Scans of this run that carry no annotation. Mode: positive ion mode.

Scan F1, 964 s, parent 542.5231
> 540.532 117
> 525.507 188
> 524.507 590
> 507.508 72
> 496.252 55
> 311.297 128
> 284.288 70
> 284.268 52
> 283.271 67
> 274.979 70
> 272.255 234
> 271.283 134
> 270.993 100
> 270.277 810
> 266.998 90
> 264.986 52
> 256.272 114
> 253.270 214
> 253.018 51
> 252.267 999
> 250.995 117
> 249.986 95
> 248.982 57
> 240.267 83
> 237.218 57
> 229.109 59
> 219.213 96
> 173.093 76
> 147.111 53
> 102.944 77

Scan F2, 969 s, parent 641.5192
> 641.510 999
> 639.490 67
> 366.268 50
> 365.268 96
> 357.234 67
> 344.258 42
> 324.262 47
> 323.253 65
> 322.247 45
> 321.238 338

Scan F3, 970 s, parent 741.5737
> 741.564 999
> 739.542 150
> 681.540 73
> 681.483 49
> 639.544 75
> 630.470 49
> 551.323 58
> 251.064 52
> 175.133 72
> 171.035 52
> 151.117 57

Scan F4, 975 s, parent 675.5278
> 673.534 72
> 672.521 153
> 575.497 44
> 378.270 187
> 377.266 999
> 323.256 43
> 322.240 63
> 321.240 320
> 125.021 79
> 95.084 40

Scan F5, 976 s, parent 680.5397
> 680.531 999
> 678.545 208
> 678.515 203
> 677.531 382
> 403.284 324
> 402.268 313
> 401.267 698
> 378.267 261
> 377.267 460
> 323.255 93
> 321.280 89
> 175.142 62
> 156.105 61
> 124.120 59

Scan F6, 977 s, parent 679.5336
> 679.524 999
> 677.519 186
> 677.260 53
> 676.518 117
> 675.555 56
> 607.392 69
> 403.278 163
> 402.273 187
> 401.267 376
> 378.271 145
> 377.262 292
> 349.156 55
> 323.257 53
> 322.281 69
> 322.243 74
> 321.279 121
> 303.270 193
> 263.241 58
> 151.150 77
> 137.993 51
> 95.050 59

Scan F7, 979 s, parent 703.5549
> 703.547 707
> 701.535 100
> 700.541 52
> 576.509 167
> 575.508 212
> 405.291 59
> 404.305 104
> 404.271 95
> 403.283 999
> 389.252 44
> 323.257 53
> 321.238 84
> 313.271 56
> 263.238 105
> 239.239 53
> 123.116 63

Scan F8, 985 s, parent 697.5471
> 697.539 999
> 695.520 52
> 575.511 63
> 335.259 75
> 335.214 50
> 187.153 36
> 153.055 42
> 123.117 47
> 97.066 39

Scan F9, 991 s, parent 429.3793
> 219.138 125
> 205.122 231
> 191.106 183
> 187.112 48
> 178.093 47
> 177.128 49
> 177.091 166
> 166.094 90
> 165.090 999
> 164.085 73
> 163.110 117
> 149.096 75
> 137.094 91

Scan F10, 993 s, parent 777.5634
> 521.313 265
> 498.321 252
> 497.306 999
> 370.146 134
> 285.010 165

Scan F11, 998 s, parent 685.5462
> 683.552 327
> 682.552 879
> 629.479 135
> 627.503 139
> 576.491 286
> 575.499 999
> 447.286 147
> 404.284 267
> 403.277 187
> 355.183 221
> 323.256 584
> 313.275 259
> 257.085 137
> 239.232 135
> 221.198 139
> 181.095 168
> 169.027 261
> 137.134 137
> 95.085 225

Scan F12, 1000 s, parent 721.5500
> 719.513 227
> 656.501 362
> 655.488 304
> 598.494 141
> 597.465 285
> 495.275 200
> 446.303 498
> 445.292 999
> 359.260 465
> 359.229 148
> 299.264 181
> 165.094 183
> 148.998 679

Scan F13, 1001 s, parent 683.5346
> 681.504 667
> 680.535 49
> 625.510 67
> 623.499 79
> 621.490 56
> 575.500 130
> 403.271 42
> 402.266 255
> 401.268 999
> 385.271 46
> 323.257 100
> 322.238 49
> 321.239 260
> 203.174 40
> 125.055 42

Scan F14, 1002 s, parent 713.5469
> 712.014 183
> 655.528 403
> 654.527 183
> 653.518 999
> 598.488 272
> 576.513 281
> 375.195 385
> 351.249 476
> 335.168 225
> 333.181 317
> 269.131 181
> 191.001 256
> 134.977 199

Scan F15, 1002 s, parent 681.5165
> 403.266 40
> 402.270 236
> 401.266 999
> 125.018 61

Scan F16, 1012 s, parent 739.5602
> 703.502 485
> 627.465 386
> 377.269 999
> 133.099 430
> 81.071 465

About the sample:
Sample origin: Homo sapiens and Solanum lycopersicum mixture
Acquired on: maXis
Preparation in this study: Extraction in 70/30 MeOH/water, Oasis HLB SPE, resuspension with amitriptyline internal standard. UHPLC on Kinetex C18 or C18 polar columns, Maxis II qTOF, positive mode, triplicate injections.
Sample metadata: material: mixture of human serum (NIST SRM 1950), human fecal extracts and tomato seedling extract; extract: 70/30 methanol/water, SPE Oasis HLB; serum percent: 0
Data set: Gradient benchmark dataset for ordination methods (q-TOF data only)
